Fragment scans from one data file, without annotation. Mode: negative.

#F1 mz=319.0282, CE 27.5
68.996; 0.698
112.986; 1.000
113.989; 0.020

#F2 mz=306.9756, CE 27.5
61.988; 1.000
164.964; 0.641
165.965; 0.044
206.975; 0.252
207.976; 0.020
306.975; 0.232

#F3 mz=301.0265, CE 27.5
59.014; 0.888
115.025; 0.095
117.004; 0.110
157.036; 0.020
159.015; 1.000
160.016; 0.081
201.025; 0.224
202.027; 0.025
259.016; 0.034
301.027; 0.580

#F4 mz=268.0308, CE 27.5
59.014; 0.033
61.988; 1.000

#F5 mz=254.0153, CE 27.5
61.988; 1.000

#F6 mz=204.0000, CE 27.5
59.014; 0.042
61.988; 1.000

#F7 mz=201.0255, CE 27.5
59.014; 1.000
157.036; 0.044
159.015; 0.031
201.026; 0.172

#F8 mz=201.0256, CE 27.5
59.014; 1.000
157.036; 0.042
159.015; 0.031
201.025; 0.150

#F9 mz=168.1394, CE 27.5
58.030; 1.000
125.025; 0.158
168.139; 0.107

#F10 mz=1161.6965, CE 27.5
277.217; 0.054
397.135; 0.173
415.146; 0.051
425.269; 0.021
437.306; 0.052
455.317; 0.141
456.320; 0.025
485.328; 1.000
486.331; 0.179
675.362; 0.035

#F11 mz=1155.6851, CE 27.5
195.139; 0.022
205.123; 0.023
209.118; 0.253
223.134; 0.296
224.137; 0.021
227.129; 0.053
253.093; 0.024
459.223; 0.092
485.327; 1.000
486.330; 0.180
651.339; 0.086
652.342; 0.020
669.349; 0.037

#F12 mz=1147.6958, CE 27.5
117.035; 0.233
119.050; 0.041
145.030; 0.895
146.033; 0.037
163.040; 0.035
469.333; 0.026
633.381; 1.000
634.384; 0.224
